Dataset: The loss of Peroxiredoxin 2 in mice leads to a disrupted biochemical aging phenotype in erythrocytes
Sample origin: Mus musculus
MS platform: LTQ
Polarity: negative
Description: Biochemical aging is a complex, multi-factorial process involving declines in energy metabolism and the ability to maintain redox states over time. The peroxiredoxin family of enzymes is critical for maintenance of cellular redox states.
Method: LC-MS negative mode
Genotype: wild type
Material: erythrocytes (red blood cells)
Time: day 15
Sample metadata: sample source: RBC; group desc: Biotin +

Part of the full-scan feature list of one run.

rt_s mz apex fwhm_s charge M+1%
317 288.1 1.0e4 3 - -
317 770.6 8.5e3 4 - -
317 196.2 8.2e3 4 - -
317 237.3 8.1e3 3 - -
317 928.7 7.1e3 3 - -
317 234.2 6.8e3 5 - -
317 500.3 6.8e3 5 - -
317 566.5 6.0e3 3 - -
317 884.5 5.5e3 2 - -
317 866.3 5.4e3 2 - -
317 646.6 5.1e3 4 - -
317 350.7 5.0e3 4 - -
317 586.9 5.0e3 5 - -
317 560.4 4.4e3 5 - -
317 519.3 4.2e3 6 - -
317 610.7 4.2e3 3 - -
317 549.3 3.5e3 6 - -
317 828.1 3.4e3 5 - -
317 532.2 1.4e4 2 - -
317 314.2 1.4e4 2 - -
317 483.4 1.4e4 2 - -
317 302.9 1.3e4 2 - -
317 392.5 1.2e4 6 - -
317 407.3 1.2e4 3 - -
317 847.5 1.2e4 3 1 38
317 224.1 1.0e4 2 - -
317 118.1 9.9e3 2 - -
317 508.4 9.7e3 2 - -
317 795.5 9.6e3 2 - -
317 870.0 9.3e3 2 - -
317 492.4 8.3e3 2 - -
317 349.2 7.8e3 5 - -
317 247.2 6.8e3 2 - -
317 528.6 6.8e3 3 - -
317 856.3 5.3e3 3 - -
317 764.7 5.0e3 3 - -
317 861.4 5.0e3 11 - -
317 434.4 4.6e3 2 - -
318 180.1 1.4e4 3 - -
318 871.4 1.3e4 2 - -
318 402.3 1.3e4 4 - -
318 439.4 1.2e4 5 - -
318 305.1 1.2e4 3 - -
318 125.3 1.1e4 2 - -
318 174.2 9.4e3 5 - -
318 389.5 9.4e3 6 - -
318 846.8 7.3e3 3 - -
318 534.9 6.7e3 3 - -
318 762.4 6.6e3 3 - -
318 855.4 5.9e3 4 - -
318 581.9 5.7e3 2 - -
318 202.2 5.6e3 4 - -
318 515.5 4.5e3 2 - -
318 579.4 2.3e3 5 - -
318 448.3 1.3e4 2 - -
318 361.2 1.3e4 4 - -
318 459.6 1.2e4 2 - -
318 421.0 8.0e3 3 - -
318 662.7 4.8e3 2 - -
318 798.5 2.5e3 4 - -
319 263.3 1.3e4 2 - -
319 415.2 1.1e4 4 - -
319 485.8 8.8e3 3 - -
319 382.5 7.5e3 4 - -
319 820.3 7.2e3 6 - -
319 504.1 6.1e3 4 - -
319 491.3 5.3e3 2 - -
319 638.5 5.0e3 6 - -
319 599.4 3.3e3 4 - -
319 545.2 8.5e3 3 - -
319 197.4 7.6e3 4 - -
319 368.4 6.7e3 7 - -
319 355.4 6.6e3 2 - -
319 431.2 6.4e3 3 - -
319 130.1 6.0e3 4 - -
319 501.5 5.9e3 9 - -
319 377.7 5.4e3 2 - -
319 231.1 4.8e3 18 - -
319 233.2 1.3e4 4 - -
319 443.2 8.6e3 12 - -
319 488.3 6.1e3 3 - -
319 760.6 4.8e3 2 - -
319 551.5 4.5e3 2 - -
319 844.0 4.1e3 2 - -
319 660.4 3.1e3 2 - -
320 389.0 1.3e4 8 - -
320 457.3 1.3e4 2 - -
320 489.3 1.1e4 3 1 52
320 294.2 8.0e3 3 - -
320 478.9 5.9e3 4 - -
320 548.2 4.5e3 4 - -
320 654.9 3.5e3 3 - -
320 758.5 3.0e3 3 - -
320 540.0 2.5e3 4 - -
320 469.5 1.1e4 3 - -
320 232.2 9.0e3 2 - -
320 259.7 8.0e3 3 - -
320 834.3 7.8e3 6 - -
320 142.1 7.6e3 2 - -
320 889.0 6.4e3 3 - -
